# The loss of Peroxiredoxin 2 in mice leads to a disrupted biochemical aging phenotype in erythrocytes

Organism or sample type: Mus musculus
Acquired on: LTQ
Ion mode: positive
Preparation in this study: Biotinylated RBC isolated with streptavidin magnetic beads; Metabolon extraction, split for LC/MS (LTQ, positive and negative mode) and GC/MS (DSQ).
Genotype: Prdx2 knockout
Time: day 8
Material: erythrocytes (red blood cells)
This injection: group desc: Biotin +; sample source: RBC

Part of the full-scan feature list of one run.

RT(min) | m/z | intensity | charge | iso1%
6.14 | 208.1 | 1.5e5 | - | -
6.14 | 328.8 | 9.0e4 | - | -
6.15 | 177.0 | 2.4e5 | - | -
6.15 | 174.9 | 3.8e5 | - | -
6.15 | 483.9 | 2.5e5 | 1 | 24
6.15 | 435.3 | 9.3e4 | - | -
6.15 | 483.1 | 7.9e4 | - | -
6.15 | 615.5 | 7.8e4 | - | -
6.16 | 806.1 | 1.5e5 | - | -
6.17 | 176.1 | 9.2e4 | - | -
6.17 | 307.0 | 8.7e4 | - | -
6.17 | 312.4 | 8.0e4 | - | -
6.17 | 206.0 | 1.0e5 | - | -
6.18 | 148.9 | 4.6e5 | - | -
6.18 | 302.6 | 9.3e4 | 1 | 31
6.19 | 354.2 | 8.8e5 | - | -
6.19 | 180.1 | 2.1e5 | - | -
6.19 | 102.2 | 2.8e5 | - | -
6.19 | 391.1 | 2.0e5 | - | -
6.19 | 208.7 | 1.8e5 | - | -
6.19 | 200.9 | 1.4e5 | - | -
6.19 | 166.1 | 8.6e4 | - | -
6.20 | 194.8 | 2.7e5 | - | -
6.20 | 829.5 | 1.8e5 | - | -
6.20 | 401.4 | 1.3e5 | 1 | 32
6.21 | 338.3 | 9.0e4 | - | -
6.21 | 180.8 | 9.5e5 | - | -
6.21 | 833.8 | 1.2e5 | - | -
6.21 | 666.2 | 9.4e4 | 1 | 51
6.22 | 811.4 | 1.9e5 | - | -
6.22 | 832.7 | 8.8e4 | - | -
6.23 | 422.3 | 1.3e5 | - | -
6.23 | 423.0 | 5.5e5 | 1 | 30
6.23 | 435.0 | 2.5e5 | - | -
6.23 | 828.9 | 2.0e5 | - | -
6.23 | 174.3 | 1.2e5 | - | -
6.23 | 830.7 | 1.1e5 | 1 | 68
6.23 | 834.9 | 1.0e5 | 1 | 44
6.23 | 433.9 | 9.4e4 | - | -
6.23 | 186.9 | 9.1e4 | - | -
6.23 | 833.4 | 8.1e4 | - | -
6.24 | 857.5 | 2.3e5 | 1 | 45
6.24 | 180.2 | 2.1e5 | - | -
6.24 | 204.0 | 1.0e5 | - | -
6.24 | 828.3 | 8.7e4 | - | -
6.24 | 851.9 | 8.6e4 | - | -
6.25 | 853.5 | 6.7e5 | 1 | 32
6.25 | 806.4 | 1.5e5 | - | -
6.25 | 857.8 | 1.3e5 | - | -
6.25 | 857.0 | 1.2e5 | - | -
6.25 | 825.8 | 7.9e4 | - | -
6.25 | 419.0 | 1.9e6 | 1 | 26
6.25 | 435.6 | 4.4e5 | 1 | 22
6.25 | 612.1 | 2.3e5 | 1 | 41
6.25 | 101.2 | 1.0e5 | - | -
6.25 | 441.3 | 9.8e4 | 1 | 31
6.25 | 155.1 | 7.4e4 | - | -
6.26 | 852.9 | 4.5e5 | - | -
6.26 | 434.4 | 1.9e5 | - | -
6.26 | 764.3 | 1.7e5 | 1 | 50
6.26 | 812.4 | 1.1e5 | - | -
6.26 | 433.2 | 9.2e4 | - | -
6.27 | 829.8 | 1.8e5 | - | -
6.27 | 611.5 | 7.5e4 | - | -
6.28 | 164.9 | 4.3e5 | - | -
6.28 | 167.0 | 1.4e5 | - | -
6.29 | 196.8 | 2.0e5 | - | -
6.30 | 198.8 | 3.4e5 | - | -
6.32 | 246.0 | 1.2e5 | - | -
6.34 | 168.1 | 1.1e5 | - | -
6.34 | 172.1 | 8.0e4 | - | -
6.34 | 124.1 | 7.7e4 | - | -
6.34 | 198.0 | 1.7e5 | - | -
6.34 | 203.1 | 9.2e4 | - | -
6.34 | 202.0 | 8.7e4 | - | -
6.36 | 324.3 | 2.3e5 | 1 | 25
6.36 | 336.8 | 9.9e4 | - | -
6.36 | 410.8 | 8.1e4 | - | -
6.38 | 184.1 | 7.2e4 | - | -
6.40 | 151.1 | 2.2e5 | - | -
6.40 | 135.2 | 1.8e5 | - | -
6.40 | 169.1 | 1.2e5 | - | -
6.40 | 152.1 | 9.9e4 | - | -
6.40 | 150.1 | 9.7e4 | - | -
6.40 | 136.2 | 7.6e4 | - | -
6.40 | 186.1 | 7.6e4 | - | -
6.42 | 195.8 | 7.8e5 | - | -
6.42 | 164.0 | 1.7e5 | - | -
6.44 | 185.1 | 8.4e4 | - | -
6.45 | 195.2 | 1.9e5 | - | -
6.45 | 194.0 | 7.6e4 | - | -
6.48 | 182.0 | 1.2e5 | - | -
6.50 | 209.8 | 1.0e5 | - | -
7.08 | 148.1 | 1.1e5 | - | -
7.22 | 148.1 | 1.4e5 | - | -
7.22 | 129.1 | 1.0e5 | - | -
7.22 | 147.1 | 9.8e4 | - | -
7.22 | 105.1 | 8.5e4 | - | -
7.22 | 131.1 | 7.7e4 | - | -
7.40 | 148.1 | 7.3e4 | - | -
